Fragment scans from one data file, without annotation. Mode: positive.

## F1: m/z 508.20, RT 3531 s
mz,intensity
508.200,100
367.200,7
368.200,2
